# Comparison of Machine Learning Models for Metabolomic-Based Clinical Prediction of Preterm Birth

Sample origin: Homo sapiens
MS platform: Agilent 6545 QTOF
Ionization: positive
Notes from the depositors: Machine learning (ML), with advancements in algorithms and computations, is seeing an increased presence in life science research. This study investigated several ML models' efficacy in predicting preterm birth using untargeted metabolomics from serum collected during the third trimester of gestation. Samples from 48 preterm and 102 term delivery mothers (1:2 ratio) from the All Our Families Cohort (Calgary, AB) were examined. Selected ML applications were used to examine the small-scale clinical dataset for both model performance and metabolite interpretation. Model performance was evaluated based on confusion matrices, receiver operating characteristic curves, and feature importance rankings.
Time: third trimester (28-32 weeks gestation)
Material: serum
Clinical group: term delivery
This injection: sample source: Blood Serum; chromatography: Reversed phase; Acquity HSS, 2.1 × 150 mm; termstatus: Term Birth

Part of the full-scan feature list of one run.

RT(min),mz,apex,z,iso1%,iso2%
8.20,140.068,6.8e2,-,-,-
8.20,494.284,5.8e2,-,-,-
8.21,353.156,6.2e2,-,-,-
8.21,223.167,5.4e2,-,-,-
8.21,488.267,5.0e2,-,-,-
8.22,179.143,8.9e2,-,-,-
8.22,183.175,5.0e2,-,-,-
8.23,558.420,1.2e3,-,-,-
8.23,606.382,1.1e3,-,-,-
8.23,219.135,1.7e3,-,-,-
8.23,608.375,5.6e2,-,-,-
8.23,201.185,4.6e2,-,-,-
8.24,309.130,1.2e3,-,-,-
8.24,258.279,4.6e2,-,-,-
8.24,264.097,4.6e2,-,-,-
8.25,405.188,2.3e3,1,22,-
8.25,253.141,1.2e3,-,-,-
8.25,176.142,1.1e3,-,-,-
8.25,275.122,7.5e2,-,-,-
8.25,213.148,7.2e2,-,-,-
8.25,155.570,6.6e2,-,-,-
8.25,607.396,5.4e2,-,-,-
8.25,90.976,4.9e2,-,-,-
8.26,387.179,2.1e3,1,25,-
8.26,404.206,1.6e3,-,-,-
8.26,343.208,1.1e3,-,-,-
8.26,425.135,8.8e2,-,-,-
8.26,316.188,8.3e2,-,-,-
8.26,323.146,5.5e2,-,-,-
8.26,333.166,4.5e2,-,-,-
8.26,564.348,6.9e2,2,53,-
8.26,561.869,4.5e2,-,-,-
8.28,586.360,5.8e2,-,-,-
8.28,307.151,7.1e2,-,-,-
8.29,291.205,6.9e2,-,-,-
8.29,269.208,5.4e2,-,-,-
8.29,295.151,9.3e2,-,-,-
8.29,347.180,6.9e2,-,-,-
8.29,171.086,6.3e2,-,-,-
8.29,237.147,4.6e2,-,-,-
8.30,303.216,2.4e3,1,22,-
8.30,259.130,1.3e3,-,-,-
8.30,262.177,7.7e2,-,-,-
8.30,191.599,8.4e2,-,-,-
8.30,542.334,7.5e2,2,56,-
8.33,349.161,5.0e2,-,-,-
8.33,253.178,1.3e3,-,-,-
8.33,96.960,8.0e2,-,-,-
8.33,280.190,7.2e2,-,-,-
8.34,128.951,1.5e3,-,-,-
8.34,198.186,9.7e2,-,-,-
8.34,520.321,8.8e2,2,49,-
8.34,412.320,6.3e2,-,-,-
8.35,305.208,7.9e2,-,-,-
8.35,313.234,4.8e2,-,-,-
8.35,681.436,4.7e2,-,-,-
8.38,311.146,3.2e3,1,16,-
8.38,224.604,2.6e3,2,37,-
8.38,498.308,7.6e2,-,-,-
8.38,123.080,4.8e2,-,-,-
8.38,221.117,2.1e3,1,15,-
8.38,453.179,1.8e3,1,18,-
8.38,232.590,1.6e3,2,26,-
8.38,279.193,1.3e3,-,-,-
8.38,175.111,1.3e3,-,-,-
8.38,233.590,8.6e2,-,-,-
8.38,212.077,6.1e2,-,-,-
8.38,470.168,5.2e2,-,-,-
8.38,287.084,4.7e2,-,-,-
8.39,388.200,1.4e3,2,47,-
8.39,476.185,1.1e3,-,-,-
8.39,459.195,8.6e2,-,-,-
8.39,255.156,7.4e2,-,-,-
8.39,342.176,5.3e2,-,-,-
8.39,449.166,5.2e2,-,-,-
8.39,208.065,5.0e2,-,-,-
8.39,339.153,1.5e3,-,-,-
8.39,262.144,1.3e3,-,-,-
8.39,593.385,1.0e3,-,-,-
8.39,199.093,6.5e2,-,-,-
8.40,178.581,9.6e2,-,-,-
8.40,374.163,9.6e2,-,-,-
8.40,203.107,5.5e2,-,-,-
8.40,161.096,5.1e2,-,-,-
8.40,208.099,4.9e2,-,-,-
8.40,432.309,4.9e2,-,-,-
8.40,367.172,2.4e3,1,16,-
8.40,315.135,1.8e3,2,35,-
8.40,476.295,7.5e2,-,-,-
8.40,323.121,5.0e2,-,-,-
8.40,269.147,4.6e2,-,-,-
8.41,275.161,2.0e3,-,-,-
8.41,450.320,1.8e3,1,24,-
8.41,472.302,1.5e3,1,33,-
8.41,180.038,7.4e2,-,-,-
8.41,233.153,7.4e2,-,-,-
8.41,324.038,5.1e2,-,-,-
8.41,278.116,4.9e2,-,-,-
8.41,172.052,1.1e3,-,-,-
8.41,137.523,1.0e3,-,-,-
8.41,121.029,9.4e2,-,-,-
8.41,159.525,9.0e2,-,-,-
8.41,347.182,6.6e2,-,-,-
8.41,340.023,6.6e2,-,-,-
8.41,531.219,4.7e2,-,-,-
8.42,307.048,3.1e3,1,15,-
8.42,242.070,1.9e3,2,23,-
8.42,269.172,1.7e3,-,-,-
8.42,114.502,9.3e2,-,-,-
8.42,93.989,8.5e2,-,-,-
8.42,181.039,7.8e2,-,-,-
8.43,637.411,8.2e2,-,-,-
8.44,251.127,9.1e2,-,-,-
8.44,454.281,6.2e2,2,58,-
8.44,379.208,8.0e2,-,-,-
8.44,209.117,5.7e2,-,-,-
8.45,549.359,1.3e3,-,-,-
8.45,432.268,4.9e2,-,-,-
8.45,255.099,8.5e2,-,-,-
8.45,500.378,6.8e2,-,-,-
8.46,437.192,1.1e3,-,-,-
8.47,505.334,1.8e3,1,29,-
8.47,343.208,6.4e2,-,-,-
8.48,439.229,1.7e3,1,20,-
8.49,333.203,2.2e3,1,19,-
8.50,337.161,1.0e3,-,-,-
8.50,142.976,6.5e2,-,-,-
8.50,544.404,4.8e2,-,-,-
8.50,219.175,9.4e2,-,-,-
8.51,462.311,5.5e2,-,-,-
8.51,561.359,1.1e3,1,33,-
8.52,387.234,5.4e2,-,-,-
8.52,363.177,1.4e3,1,20,-
8.52,489.302,1.1e3,-,-,-
8.53,339.177,2.0e3,1,17,-
8.53,295.188,5.2e2,-,-,-
8.54,231.136,1.8e3,1,21,-
8.54,121.088,1.8e3,-,-,-
8.54,306.208,7.0e2,-,-,-
8.55,297.177,1.4e3,-,-,-
8.55,122.096,1.2e3,-,-,-
8.56,305.208,2.6e3,-,-,-
8.56,160.957,6.4e2,-,-,-
8.56,456.352,6.6e2,-,-,-
8.56,475.287,5.1e2,-,-,-
8.57,461.307,2.2e3,-,-,-
8.57,269.208,1.1e3,-,-,-
8.57,317.171,5.1e2,-,-,-
8.59,321.166,1.7e3,1,19,-
8.59,335.182,1.1e3,-,-,-
8.59,305.172,4.7e2,-,-,-
8.59,249.146,1.3e3,-,-,-
8.59,186.185,8.3e2,-,-,-
8.59,315.156,5.5e2,-,-,-
8.60,415.210,8.5e2,-,-,-
8.61,417.281,2.4e3,1,22,-
8.61,265.572,5.2e2,-,-,-
8.61,323.145,1.1e3,-,-,-
8.61,495.127,4.9e2,-,-,-
8.61,308.125,4.7e2,-,-,-
8.62,333.167,2.9e3,1,18,-
8.62,473.145,1.8e3,-,-,-
8.62,237.146,4.6e2,-,-,-
8.63,451.164,1.6e3,1,23,-
8.63,223.130,6.9e2,-,-,-
8.65,348.989,1.8e3,-,-,-
8.65,329.004,1.0e3,-,-,-
8.65,98.984,7.3e2,-,-,-
8.65,352.983,5.8e2,-,-,-
8.65,261.145,5.3e2,-,-,-
8.66,327.007,9.6e2,-,-,-
8.66,317.135,4.8e2,-,-,-
8.66,350.986,1.6e3,-,-,-
8.66,289.177,6.2e2,-,-,-
8.67,373.255,9.1e2,-,-,-
8.67,239.125,7.5e2,-,-,-
8.67,307.223,6.2e2,-,-,-
8.67,255.195,1.3e3,-,-,-
8.67,339.213,5.1e2,-,-,-
8.68,269.172,2.9e3,1,14,-
8.68,237.184,9.9e2,-,-,-
8.68,571.355,5.5e2,-,-,-
8.69,345.203,1.1e3,-,-,-
8.69,258.279,5.2e2,-,-,-
8.70,257.174,1.0e3,-,-,-
8.70,271.190,8.7e2,-,-,-
8.70,549.343,5.8e2,-,-,-
8.70,327.156,5.1e2,-,-,-
8.70,333.202,9.2e2,-,-,-
8.70,184.591,6.8e2,-,-,-
8.71,221.151,3.0e3,-,-,-
8.71,361.258,2.9e3,1,17,-
8.71,343.247,2.5e3,1,19,-
8.71,277.141,9.1e2,-,-,-
8.72,304.299,9.4e2,-,-,-
8.72,200.105,7.2e2,-,-,-
8.72,447.273,5.5e2,-,-,-
8.72,265.140,1.1e3,-,-,-
8.73,403.248,7.3e2,-,-,-
8.73,341.157,5.0e2,-,-,-
